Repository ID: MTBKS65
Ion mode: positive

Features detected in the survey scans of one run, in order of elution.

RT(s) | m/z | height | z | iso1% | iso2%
481 | 308.085 | 6.3e3 | - | - | -
485 | 223.474 | 1.0e4 | - | - | -
485 | 324.205 | 9.6e3 | - | - | -
487 | 159.113 | 2.4e4 | - | - | -
487 | 301.212 | 1.2e4 | - | - | -
487 | 224.185 | 1.1e4 | - | - | -
487 | 321.961 | 9.4e3 | - | - | -
487 | 1118.766 | 9.2e3 | 1 | 70 | -
487 | 198.185 | 8.9e3 | - | - | -
487 | 405.208 | 7.2e3 | - | - | -
489 | 236.184 | 2.8e4 | - | - | -
489 | 540.946 | 2.5e4 | - | - | -
489 | 753.066 | 9.1e3 | - | - | -
489 | 810.954 | 4.7e3 | - | - | -
491 | 612.207 | 2.7e4 | - | - | -
491 | 539.624 | 1.4e4 | - | - | -
491 | 1230.772 | 1.2e4 | - | - | -
491 | 405.460 | 5.4e3 | - | - | -
493 | 159.113 | 1.7e4 | - | - | -
493 | 171.112 | 1.3e4 | - | - | -
493 | 269.809 | 1.2e4 | - | - | -
493 | 215.849 | 9.3e3 | - | - | -
495 | 359.745 | 1.0e4 | - | - | -
497 | 195.087 | 1.5e4 | - | - | -
497 | 359.749 | 1.3e4 | - | - | -
499 | 380.036 | 9.0e3 | - | - | -
499 | 611.264 | 6.7e3 | - | - | -
503 | 249.206 | 1.7e4 | - | - | -
503 | 301.212 | 1.2e4 | - | - | -
503 | 224.185 | 1.1e4 | - | - | -
503 | 308.000 | 1.0e4 | - | - | -
503 | 294.263 | 5.6e3 | - | - | -
505 | 378.039 | 2.5e4 | - | - | -
505 | 224.012 | 1.3e4 | - | - | -
505 | 551.852 | 1.1e4 | - | - | -
505 | 610.296 | 7.6e3 | - | - | -
508 | 1119.646 | 8.1e3 | - | - | -
508 | 307.083 | 5.8e3 | - | - | -
511 | 811.877 | 6.6e3 | - | - | -
511 | 1101.736 | 4.5e3 | - | - | -
513 | 294.263 | 1.0e4 | - | - | -
513 | 117.589 | 5.9e3 | - | - | -
515 | 1139.648 | 6.3e3 | - | - | -
517 | 324.207 | 8.1e3 | - | - | -
517 | 611.262 | 6.1e3 | - | - | -
519 | 195.087 | 1.4e4 | - | - | -
519 | 391.284 | 9.5e3 | - | - | -
522 | 551.351 | 1.8e4 | - | - | -
522 | 539.621 | 1.2e4 | - | - | -
522 | 143.118 | 1.1e4 | - | - | -
522 | 188.019 | 9.9e3 | - | - | -
522 | 1102.622 | 5.9e3 | - | - | -
524 | 172.133 | 7.2e3 | - | - | -
524 | 810.452 | 6.9e3 | - | - | -
524 | 266.235 | 4.5e3 | - | - | -
525 | 811.918 | 2.3e4 | - | - | -
525 | 381.035 | 1.3e4 | - | - | -
525 | 611.211 | 5.9e3 | - | - | -
529 | 812.418 | 1.1e4 | - | - | -
529 | 559.362 | 5.7e3 | - | - | -
531 | 391.284 | 1.3e4 | - | - | -
531 | 198.185 | 9.0e3 | - | - | -
531 | 379.029 | 6.7e3 | - | - | -
533 | 1123.677 | 1.3e4 | 1 | 86 | -
533 | 611.276 | 5.3e3 | - | - | -
536 | 470.356 | 1.5e4 | - | - | -
536 | 117.590 | 5.4e3 | - | - | -
536 | 304.646 | 4.7e3 | - | - | -
537 | 381.035 | 1.2e4 | - | - | -
537 | 308.269 | 9.0e3 | - | - | -
539 | 274.006 | 9.4e3 | - | - | -
539 | 1148.757 | 6.0e3 | - | - | -
539 | 267.236 | 5.7e3 | - | - | -
543 | 539.625 | 1.3e4 | - | - | -
543 | 224.185 | 1.2e4 | - | - | -
543 | 811.902 | 8.7e3 | - | - | -
543 | 143.118 | 8.6e3 | - | - | -
545 | 269.809 | 9.2e3 | - | - | -
545 | 294.264 | 9.0e3 | - | - | -
545 | 810.453 | 5.1e3 | - | - | -
547 | 195.087 | 1.5e4 | - | - | -
547 | 381.035 | 1.3e4 | - | - | -
547 | 309.094 | 6.5e3 | - | - | -
550 | 188.019 | 1.1e4 | - | - | -
550 | 223.470 | 7.0e3 | - | - | -
551 | 405.208 | 7.9e3 | - | - | -
553 | 215.850 | 8.5e3 | - | - | -
555 | 195.087 | 1.6e4 | - | - | -
555 | 810.953 | 4.2e3 | - | - | -
557 | 1146.752 | 2.4e4 | - | - | -
557 | 377.068 | 9.3e3 | - | - | -
557 | 304.645 | 4.5e3 | - | - | -
559 | 249.206 | 1.8e4 | - | - | -
559 | 381.035 | 1.2e4 | - | - | -
561 | 198.185 | 9.2e3 | - | - | -
561 | 143.118 | 8.8e3 | - | - | -
561 | 380.037 | 7.7e3 | - | - | -
561 | 172.133 | 7.4e3 | - | - | -
564 | 539.607 | 8.3e3 | - | - | -
564 | 380.041 | 6.0e3 | - | - | -
564 | 266.224 | 4.7e3 | - | - | -
564 | 189.018 | 4.6e3 | - | - | -
566 | 245.045 | 3.7e3 | - | - | -
567 | 309.997 | 7.4e3 | - | - | -
567 | 610.305 | 6.0e3 | - | - | -
567 | 188.020 | 3.5e3 | - | - | -
569 | 641.270 | 9.4e3 | - | - | -
569 | 405.448 | 7.6e3 | - | - | -
571 | 405.201 | 5.3e3 | - | - | -
573 | 359.750 | 1.1e4 | - | - | -
573 | 188.019 | 9.8e3 | - | - | -
573 | 198.185 | 9.7e3 | - | - | -
573 | 559.363 | 6.5e3 | - | - | -
578 | 195.087 | 1.2e4 | - | - | -
578 | 269.814 | 1.0e4 | - | - | -
578 | 224.185 | 1.0e4 | - | - | -
578 | 811.439 | 5.5e3 | - | - | -
580 | 309.997 | 7.8e3 | - | - | -
582 | 818.411 | 1.4e4 | - | - | -
582 | 294.263 | 9.0e3 | - | - | -
582 | 224.011 | 7.4e3 | - | - | -
583 | 348.070 | 1.4e4 | - | - | -
583 | 268.061 | 1.2e4 | - | - | -
583 | 611.276 | 6.0e3 | - | - | -
585 | 249.206 | 1.5e4 | - | - | -
585 | 274.006 | 7.1e3 | - | - | -
585 | 469.339 | 6.8e3 | - | - | -
589 | 382.028 | 1.2e4 | - | - | -
589 | 405.460 | 5.1e3 | - | - | -
592 | 1495.844 | 1.3e4 | - | - | -
592 | 381.035 | 1.3e4 | - | - | -
592 | 324.207 | 7.6e3 | - | - | -
593 | 818.912 | 8.6e3 | - | - | -
593 | 380.041 | 4.4e3 | - | - | -
595 | 308.269 | 1.1e4 | - | - | -
595 | 224.012 | 7.2e3 | - | - | -
597 | 188.019 | 9.0e3 | - | - | -
602 | 438.979 | 1.8e4 | - | - | -
602 | 195.087 | 1.5e4 | - | - | -
602 | 610.273 | 1.5e4 | - | - | -
602 | 811.902 | 9.5e3 | - | - | -
602 | 812.418 | 8.9e3 | - | - | -
602 | 269.810 | 8.9e3 | - | - | -
602 | 143.118 | 7.7e3 | - | - | -
602 | 405.447 | 6.9e3 | - | - | -
602 | 249.204 | 5.9e3 | - | - | -
602 | 1102.737 | 4.8e3 | - | - | -
605 | 381.035 | 1.5e4 | - | - | -
605 | 329.006 | 1.3e4 | - | - | -
605 | 117.590 | 5.1e3 | - | - | -
605 | 117.589 | 5.1e3 | - | - | -
607 | 294.254 | 7.5e3 | - | - | -
607 | 281.008 | 6.1e3 | - | - | -
608 | 391.284 | 1.0e4 | - | - | -
608 | 541.280 | 1.0e4 | - | - | -
610 | 249.206 | 1.8e4 | - | - | -
610 | 906.929 | 1.5e4 | - | - | -
610 | 1118.764 | 5.4e3 | - | - | -
612 | 210.057 | 1.7e4 | - | - | -
612 | 304.645 | 5.4e3 | - | - | -
614 | 235.183 | 1.6e4 | - | - | -
614 | 402.077 | 6.0e3 | - | - | -
615 | 210.058 | 2.0e4 | - | - | -
615 | 329.006 | 1.6e4 | - | - | -
615 | 198.185 | 8.5e3 | - | - | -
618 | 631.007 | 1.4e4 | - | - | -
618 | 409.015 | 1.2e4 | - | - | -
618 | 224.185 | 9.3e3 | - | - | -
619 | 381.035 | 1.5e4 | - | - | -
619 | 647.026 | 1.0e4 | - | - | -
619 | 409.008 | 1.0e4 | - | - | -
619 | 601.046 | 9.2e3 | - | - | -
619 | 438.968 | 8.6e3 | - | - | -
621 | 906.428 | 1.6e4 | 1 | 55 | -
621 | 195.087 | 1.4e4 | - | - | -
623 | 281.008 | 8.9e3 | - | - | -
623 | 188.020 | 7.5e3 | - | - | -
631 | 381.035 | 1.4e4 | - | - | -
631 | 359.748 | 1.2e4 | - | - | -
631 | 188.019 | 1.2e4 | - | - | -
631 | 269.810 | 1.0e4 | - | - | -
631 | 539.601 | 9.0e3 | - | - | -
631 | 269.815 | 8.8e3 | - | - | -
631 | 818.914 | 7.3e3 | - | - | -
633 | 143.118 | 1.1e4 | - | - | -
633 | 1118.796 | 4.4e3 | - | - | -
635 | 195.087 | 1.4e4 | - | - | -
635 | 551.852 | 1.3e4 | - | - | -
639 | 308.000 | 1.3e4 | - | - | -
639 | 224.185 | 8.3e3 | - | - | -
639 | 380.036 | 8.1e3 | - | - | -
641 | 236.183 | 2.5e4 | - | - | -
641 | 332.133 | 2.2e4 | - | - | -
641 | 210.061 | 1.5e4 | - | - | -
641 | 223.462 | 7.1e3 | - | - | -
641 | 610.305 | 6.0e3 | - | - | -
641 | 188.020 | 4.7e3 | - | - | -
643 | 610.295 | 1.0e4 | - | - | -
645 | 266.232 | 2.8e4 | - | - | -
645 | 235.176 | 2.5e4 | - | - | -
645 | 304.636 | 6.0e3 | - | - | -
647 | 818.412 | 1.4e4 | 2 | 80 | -
647 | 382.029 | 1.1e4 | - | - | -
647 | 613.211 | 9.0e3 | - | - | -
647 | 117.589 | 7.0e3 | - | - | -
647 | 189.016 | 6.6e3 | - | - | -
647 | 235.173 | 4.9e3 | - | - | -
649 | 359.749 | 1.2e4 | - | - | -
649 | 188.019 | 1.1e4 | - | - | -
649 | 309.997 | 1.0e4 | - | - | -
649 | 304.646 | 5.6e3 | - | - | -
650 | 143.118 | 8.6e3 | - | - | -
653 | 610.273 | 1.5e4 | - | - | -
653 | 259.090 | 1.5e4 | - | - | -
653 | 259.088 | 1.3e4 | - | - | -
655 | 539.617 | 1.4e4 | - | - | -
655 | 359.742 | 9.5e3 | - | - | -
655 | 312.027 | 8.7e3 | - | - | -
657 | 641.270 | 1.2e4 | - | - | -
657 | 625.275 | 1.1e4 | - | - | -
659 | 381.035 | 1.5e4 | - | - | -
659 | 249.206 | 1.5e4 | - | - | -
659 | 1124.681 | 1.2e4 | - | - | -
659 | 274.006 | 8.0e3 | - | - | -
659 | 405.447 | 6.2e3 | - | - | -
661 | 198.185 | 7.8e3 | - | - | -
663 | 195.087 | 2.1e4 | - | - | -
663 | 215.849 | 7.4e3 | - | - | -
664 | 249.206 | 1.4e4 | - | - | -
664 | 359.751 | 1.1e4 | - | - | -
664 | 294.263 | 8.9e3 | - | - | -
664 | 1104.703 | 6.9e3 | - | - | -
664 | 469.348 | 6.4e3 | - | - | -
664 | 405.201 | 6.0e3 | - | - | -
664 | 611.214 | 5.2e3 | - | - | -
667 | 470.356 | 1.4e4 | - | - | -
667 | 224.185 | 1.3e4 | - | - | -
667 | 541.280 | 9.3e3 | - | - | -
667 | 189.018 | 7.2e3 | - | - | -
669 | 269.811 | 8.8e3 | - | - | -
669 | 224.011 | 8.4e3 | - | - | -
673 | 551.351 | 2.1e4 | - | - | -
673 | 308.269 | 1.1e4 | - | - | -
673 | 223.458 | 7.2e3 | - | - | -
673 | 304.645 | 6.1e3 | - | - | -
673 | 1121.732 | 5.4e3 | - | - | -
675 | 307.080 | 1.6e4 | - | - | -
675 | 195.087 | 1.5e4 | - | - | -
675 | 307.077 | 1.2e4 | - | - | -
677 | 613.158 | 2.6e4 | - | - | -
677 | 334.149 | 8.1e3 | - | - | -
681 | 551.852 | 1.5e4 | - | - | -
681 | 540.601 | 4.6e3 | - | - | -
685 | 540.946 | 2.4e4 | - | - | -
685 | 611.262 | 4.5e3 | - | - | -
687 | 268.061 | 1.2e4 | - | - | -
689 | 381.035 | 1.4e4 | - | - | -
691 | 269.813 | 8.6e3 | - | - | -
691 | 294.254 | 6.5e3 | - | - | -
693 | 224.012 | 1.1e4 | - | - | -
693 | 405.197 | 8.8e3 | - | - | -
693 | 294.263 | 7.4e3 | - | - | -
693 | 172.133 | 7.0e3 | - | - | -
693 | 810.955 | 4.5e3 | - | - | -
695 | 224.185 | 1.1e4 | - | - | -
697 | 308.000 | 9.3e3 | - | - | -
697 | 469.339 | 5.0e3 | - | - | -
699 | 1118.762 | 7.0e3 | - | - | -
701 | 541.281 | 1.4e4 | - | - | -
701 | 610.273 | 1.4e4 | - | - | -
701 | 359.744 | 8.7e3 | - | - | -
701 | 405.447 | 8.3e3 | - | - | -
703 | 782.256 | 1.8e4 | - | - | -
703 | 195.088 | 1.7e4 | - | - | -
703 | 117.589 | 5.2e3 | - | - | -
703 | 609.233 | 4.8e3 | - | - | -
703 | 613.211 | 4.1e3 | - | - | -
705 | 198.185 | 9.5e3 | - | - | -
705 | 405.208 | 5.4e3 | - | - | -
705 | 188.021 | 4.8e3 | - | - | -
708 | 143.118 | 7.3e3 | - | - | -
710 | 359.753 | 7.3e3 | - | - | -
712 | 268.061 | 1.5e4 | - | - | -
712 | 294.264 | 7.3e3 | - | - | -
712 | 540.593 | 5.2e3 | - | - | -
714 | 1146.752 | 2.4e4 | - | - | -
714 | 308.269 | 9.6e3 | - | - | -
714 | 378.043 | 9.2e3 | - | - | -
716 | 143.118 | 6.8e3 | - | - | -
716 | 217.191 | 5.4e3 | - | - | -
718 | 611.276 | 4.9e3 | - | - | -
723 | 132.101 | 2.1e4 | - | - | -
723 | 174.131 | 1.8e4 | - | - | -
723 | 610.295 | 1.0e4 | - | - | -
727 | 1495.849 | 2.6e4 | - | - | -
727 | 304.634 | 1.8e4 | - | - | -
727 | 223.456 | 1.6e4 | - | - | -
727 | 189.017 | 1.2e4 | - | - | -
727 | 811.877 | 9.0e3 | - | - | -
729 | 382.029 | 1.5e4 | - | - | -
731 | 188.019 | 1.1e4 | - | - | -
732 | 188.016 | 1.3e4 | - | - | -
735 | 223.106 | 2.3e4 | - | - | -
735 | 296.032 | 1.5e4 | - | - | -
735 | 349.008 | 1.3e4 | - | - | -
737 | 249.206 | 1.5e4 | - | - | -
737 | 297.034 | 1.3e4 | - | - | -
737 | 377.032 | 9.2e3 | - | - | -
739 | 664.229 | 2.5e4 | - | - | -
739 | 372.025 | 9.1e3 | - | - | -
741 | 266.232 | 2.8e4 | - | - | -
741 | 248.034 | 1.4e4 | - | - | -
741 | 1119.647 | 9.9e3 | - | - | -
743 | 1146.751 | 2.7e4 | 1 | 61 | -
743 | 610.210 | 1.4e4 | - | - | -
743 | 224.185 | 8.0e3 | - | - | -
743 | 224.011 | 7.7e3 | - | - | -
747 | 249.206 | 1.4e4 | - | - | -
750 | 173.126 | 2.3e4 | - | - | -
750 | 811.439 | 8.1e3 | - | - | -
754 | 223.457 | 1.1e4 | - | - | -
754 | 610.305 | 6.9e3 | - | - | -
756 | 381.035 | 1.6e4 | - | - | -
756 | 223.459 | 1.3e4 | - | - | -
758 | 610.295 | 1.0e4 | - | - | -
762 | 266.232 | 2.7e4 | - | - | -
762 | 612.208 | 2.3e4 | - | - | -
762 | 664.228 | 1.7e4 | - | - | -
765 | 381.035 | 1.6e4 | - | - | -
765 | 143.118 | 1.2e4 | - | - | -
765 | 224.185 | 1.1e4 | - | - | -
766 | 198.185 | 7.1e3 | - | - | -
768 | 270.150 | 2.8e4 | - | - | -
770 | 195.087 | 1.5e4 | - | - | -
770 | 324.206 | 7.9e3 | - | - | -
770 | 614.204 | 5.3e3 | - | - | -
774 | 274.006 | 1.5e4 | - | - | -
774 | 189.018 | 7.6e3 | - | - | -
774 | 810.453 | 7.2e3 | - | - | -
776 | 539.624 | 1.5e4 | - | - | -
776 | 381.035 | 1.2e4 | - | - | -
776 | 811.877 | 7.1e3 | - | - | -
776 | 304.646 | 7.0e3 | - | - | -
776 | 381.025 | 3.9e3 | - | - | -
779 | 224.185 | 1.1e4 | - | - | -
779 | 1102.621 | 7.3e3 | - | - | -
781 | 249.206 | 1.4e4 | - | - | -
781 | 268.061 | 1.3e4 | - | - | -
781 | 359.752 | 1.2e4 | - | - | -
781 | 391.284 | 9.6e3 | - | - | -
781 | 269.809 | 8.1e3 | - | - | -
781 | 117.590 | 6.3e3 | - | - | -
781 | 405.208 | 6.1e3 | - | - | -
783 | 541.281 | 1.7e4 | - | - | -
785 | 1102.737 | 6.0e3 | - | - | -
785 | 612.290 | 6.0e3 | - | - | -
787 | 224.185 | 1.3e4 | - | - | -
787 | 508.148 | 1.2e4 | - | - | -
787 | 143.118 | 1.1e4 | - | - | -
787 | 269.812 | 1.1e4 | - | - | -
787 | 540.928 | 8.3e3 | - | - | -
789 | 198.185 | 1.2e4 | - | - | -
789 | 324.207 | 8.3e3 | - | - | -
789 | 405.447 | 7.0e3 | - | - | -
789 | 189.017 | 6.1e3 | - | - | -
792 | 382.029 | 1.2e4 | - | - | -
792 | 308.269 | 1.1e4 | - | - | -
792 | 380.038 | 8.5e3 | - | - | -
794 | 268.061 | 1.4e4 | - | - | -
794 | 1495.850 | 1.1e4 | - | - | -
794 | 539.614 | 9.7e3 | - | - | -
794 | 308.000 | 9.7e3 | - | - | -
794 | 188.021 | 6.4e3 | - | - | -
794 | 172.133 | 5.3e3 | - | - | -
798 | 207.159 | 6.0e3 | - | - | -
800 | 381.035 | 1.5e4 | - | - | -
800 | 359.746 | 1.1e4 | - | - | -
805 | 268.061 | 1.2e4 | - | - | -
805 | 188.019 | 1.0e4 | - | - | -
805 | 540.593 | 6.2e3 | - | - | -
805 | 304.645 | 6.1e3 | - | - | -
805 | 267.236 | 5.9e3 | - | - | -
807 | 236.184 | 2.6e4 | - | - | -
807 | 224.011 | 1.2e4 | - | - | -
807 | 269.813 | 9.6e3 | - | - | -
807 | 189.017 | 7.5e3 | - | - | -
807 | 469.339 | 6.8e3 | - | - | -
809 | 308.269 | 1.2e4 | - | - | -
809 | 379.045 | 4.5e3 | - | - | -
811 | 381.035 | 1.8e4 | - | - | -
811 | 609.233 | 6.9e3 | - | - | -
813 | 1125.683 | 5.4e3 | - | - | -
815 | 143.118 | 9.5e3 | - | - | -
815 | 172.133 | 8.9e3 | - | - | -
815 | 222.037 | 5.9e3 | - | - | -
818 | 818.411 | 1.4e4 | - | - | -
818 | 224.012 | 1.2e4 | - | - | -
818 | 1148.759 | 9.3e3 | - | - | -
820 | 324.207 | 7.8e3 | - | - | -
820 | 188.021 | 4.8e3 | - | - | -
